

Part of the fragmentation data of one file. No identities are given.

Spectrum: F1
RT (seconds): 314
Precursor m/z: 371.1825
Ion m/z, Abund
220.0364, 100

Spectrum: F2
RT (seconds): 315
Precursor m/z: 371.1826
Ion m/z, Abund
51.3778, 73
53.1351, 70
60.7099, 73
63.4318, 77
69.1327, 79
81.8170, 87
93.8756, 77
130.6053, 79
220.0345, 92
371.1805, 100

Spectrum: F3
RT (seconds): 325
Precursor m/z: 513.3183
Ion m/z, Abund
108.8755, 75
117.8780, 77
220.0460, 100
254.1629, 77
337.8731, 83

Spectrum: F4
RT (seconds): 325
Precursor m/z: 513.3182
Ion m/z, Abund
122.8409, 12
135.0991, 14
163.0285, 14
215.0074, 15
215.1734, 50
215.1986, 44
401.2284, 21
429.2227, 100
456.6908, 14
513.3145, 73

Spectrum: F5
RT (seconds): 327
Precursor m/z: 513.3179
Ion m/z, Abund
79.9836, 14
92.9115, 19
112.8428, 18
138.1662, 17
171.0574, 17
215.1781, 100
320.0062, 16
429.2251, 42
513.3196, 31

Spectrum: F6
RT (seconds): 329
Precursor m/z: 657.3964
Ion m/z, Abund
73.0406, 3
73.0457, 1
185.0419, 23
451.3547, 19
495.3438, 36
657.3965, 100

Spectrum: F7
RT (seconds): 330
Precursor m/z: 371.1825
Ion m/z, Abund
165.0542, 2
220.0433, 1
247.1300, 6
261.1449, 1
353.1727, 3
371.1823, 100

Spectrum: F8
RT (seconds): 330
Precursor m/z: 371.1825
Ion m/z, Abund
111.0441, 74
143.0187, 16
161.0292, 18
165.0542, 89
340.8726, 14
371.1831, 100

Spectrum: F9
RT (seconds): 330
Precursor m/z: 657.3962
Ion m/z, Abund
76.0381, 4
90.9623, 5
185.0419, 100
451.3525, 24
495.3446, 45
552.5989, 5
657.3962, 36

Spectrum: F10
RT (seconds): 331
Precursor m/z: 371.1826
Ion m/z, Abund
111.0438, 1
133.0258, 1
165.0542, 5
205.0832, 1
247.1301, 10
261.1464, 1
304.2455, 1
338.1976, 1
353.1738, 4
371.1826, 100

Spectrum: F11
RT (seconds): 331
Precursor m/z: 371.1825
Ion m/z, Abund
76.0778, 12
111.0440, 75
165.0541, 98
177.8986, 12
304.2491, 23
358.3664, 15
371.1813, 100

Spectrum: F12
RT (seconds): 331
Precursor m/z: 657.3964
Ion m/z, Abund
91.8896, 6
110.9741, 7
176.0153, 7
185.0415, 100
220.0436, 9
276.1638, 7
495.3426, 51
557.2039, 8
657.3994, 16
